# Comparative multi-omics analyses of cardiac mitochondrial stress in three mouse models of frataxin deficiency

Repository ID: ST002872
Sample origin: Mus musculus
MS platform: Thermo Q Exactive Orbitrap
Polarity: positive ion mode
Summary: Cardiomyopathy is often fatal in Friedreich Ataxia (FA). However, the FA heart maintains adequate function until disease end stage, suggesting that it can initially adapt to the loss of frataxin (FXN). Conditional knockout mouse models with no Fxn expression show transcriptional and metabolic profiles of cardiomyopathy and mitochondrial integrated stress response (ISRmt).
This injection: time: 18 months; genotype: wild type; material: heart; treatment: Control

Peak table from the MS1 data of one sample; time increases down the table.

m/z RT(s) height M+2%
233.915 270 3.7e4 -
168.065 273 5.7e4 -
150.055 274 2.9e4 -
142.086 280 1.8e5 -
200.139 280 5.9e4 -
504.218 282 6.4e4 -
328.211 282 6.2e4 -
125.071 284 2.7e5 -
234.040 286 7.1e4 -
152.037 286 6.7e4 -
256.022 286 5.6e4 -
212.058 288 4.2e5 4
248.169 288 1.3e5 -
227.100 288 3.6e4 -
199.144 289 4.3e4 -
165.051 290 3.2e5 -
165.113 290 1.1e5 -
194.154 290 4.9e4 -
150.128 290 3.0e4 -
101.071 294 2.2e5 -
238.180 294 1.6e5 -
320.243 297 8.2e4 -
111.092 297 4.6e4 -
158.117 299 4.0e4 -
81.046 300 2.8e4 -
142.123 301 7.5e4 -
237.105 301 7.4e4 -
102.128 301 7.1e4 -
244.154 303 4.1e5 -
266.138 303 1.3e5 -
144.138 303 1.2e5 -
140.143 303 8.6e4 -
208.100 303 3.9e4 -
172.133 303 3.4e4 -
173.081 305 1.2e5 -
245.095 305 3.6e4 -
252.144 307 3.0e5 -
217.107 307 3.0e5 -
235.117 307 2.9e5 -
182.190 307 2.6e5 -
155.070 307 3.4e4 -
257.099 308 4.9e5 -
165.051 308 4.1e5 -
240.101 308 2.3e5 -
314.180 308 9.0e4 -
145.133 308 3.0e4 -
319.136 311 3.6e4 -
230.084 312 1.6e5 -
220.136 313 8.0e4 -
203.139 313 4.6e4 -
206.027 313 3.7e4 -
210.112 316 3.8e4 -
267.172 317 6.8e4 -
286.201 317 3.3e4 -
213.113 317 2.9e4 -
190.107 319 6.9e4 -
232.135 319 4.8e4 -
208.118 320 1.9e5 -
186.112 320 4.0e4 -
232.173 320 3.2e4 -
300.191 320 2.9e4 -
254.136 321 2.1e5 -
233.152 321 9.9e4 -
85.028 321 6.1e4 -
164.107 321 4.3e4 -
222.148 321 3.1e4 -
144.102 322 6.2e4 -
117.138 322 6.2e4 -
312.111 324 9.2e4 -
319.054 324 6.0e4 -
216.159 324 5.6e4 -
294.100 325 9.2e4 -
268.127 325 7.9e4 -
268.076 325 4.0e4 -
461.220 325 3.6e4 -
236.072 325 3.5e4 -
557.168 325 2.9e4 -
105.042 326 3.1e5 -
232.144 326 1.8e5 -
268.084 326 1.3e5 -
587.150 326 6.4e4 -
292.035 326 6.1e4 -
218.186 326 5.9e4 -
136.055 326 5.3e4 -
206.054 326 5.1e4 -
103.086 326 4.8e4 -
273.059 326 3.6e4 -
268.153 326 3.5e4 -
136.048 326 3.1e4 -
148.993 327 9.6e4 -
80.948 327 8.8e4 -
405.199 327 6.8e4 -
543.186 327 3.7e4 -
290.085 329 3.0e5 -
479.191 329 2.1e5 -
350.094 329 1.8e5 17
316.175 329 1.4e5 -
134.117 329 7.5e4 -
261.120 329 5.7e4 -
165.925 329 4.5e4 -
565.167 329 3.6e4 -
330.065 329 3.5e4 -
413.102 329 2.9e4 -
460.217 330 1.6e5 -
372.076 330 1.3e5 17
279.093 330 3.5e4 -
82.052 331 3.3e5 -
139.050 331 1.4e5 -
177.088 331 8.8e4 -
250.051 331 8.2e4 -
136.056 331 7.5e4 -
266.151 331 4.4e4 -
180.105 331 3.6e4 -
270.147 331 3.2e4 -
225.167 331 2.9e4 -
268.115 332 3.9e5 -
119.035 332 6.2e4 -
136.070 332 4.4e4 -
248.163 332 3.1e4 -
224.029 332 3.0e4 -
137.059 334 2.7e5 -
112.087 334 1.4e5 -
229.154 334 9.9e4 -
160.062 334 7.3e4 -
112.050 334 4.5e4 -
192.138 334 4.0e4 -
115.086 335 1.3e5 -
266.195 335 5.7e4 -
158.043 336 4.7e4 -
301.139 336 4.7e4 -
258.108 336 2.9e4 -
224.164 337 1.6e5 -
246.170 337 8.6e4 -
130.122 339 1.4e5 -
136.066 339 6.9e4 -
128.953 340 5.0e5 -
252.139 340 3.0e4 -
113.071 341 1.4e5 -
144.927 341 8.7e4 -
196.097 341 8.3e4 -
166.086 343 4.4e4 -
220.064 343 3.7e4 -
114.061 345 1.0e5 -
114.060 345 5.1e4 -
275.110 347 1.1e5 -
270.154 347 1.0e5 -
175.144 347 8.9e4 -
253.128 347 6.5e4 -
274.164 349 6.0e4 -
126.066 349 5.1e4 -
177.074 351 2.1e5 -
228.122 351 1.2e5 -
158.030 351 7.5e4 -
326.207 351 6.7e4 -
213.123 351 4.6e4 -
325.153 351 4.4e4 -
203.139 351 4.0e4 -
115.063 352 4.7e5 -
152.022 352 3.5e5 7
233.149 352 7.8e4 -
86.071 352 7.1e4 -
221.025 352 3.9e4 -
146.111 352 3.2e4 -
265.080 352 3.2e4 -
196.004 352 3.2e4 -
184.133 352 3.0e4 -
254.174 353 2.9e4 -
196.064 355 2.2e5 -
102.128 355 1.7e5 -
166.072 355 1.1e5 -
146.111 355 4.9e4 -
218.046 355 3.7e4 -
271.092 355 3.6e4 -
144.065 356 9.1e4 -
172.169 356 5.8e4 -
142.159 356 3.4e4 -
186.091 356 3.1e4 -
88.076 357 1.4e5 -
206.027 357 9.6e4 -
170.096 357 6.4e4 -
192.102 357 3.8e4 -
270.169 359 2.4e5 -
87.044 359 8.2e4 -
168.946 359 4.7e4 -
188.092 359 4.2e4 -
147.115 359 3.8e4 -
210.134 360 7.8e4 -
146.980 360 4.4e4 -
190.045 360 4.4e4 -
176.139 363 1.6e5 -
150.091 363 9.2e4 -
212.074 363 6.7e4 -
218.124 364 4.9e4 -
180.105 364 4.2e4 -
159.065 365 6.9e4 -
240.120 366 1.7e5 -
219.136 366 8.7e4 -
127.123 366 8.4e4 -
327.067 366 7.3e4 -
196.108 366 5.3e4 -
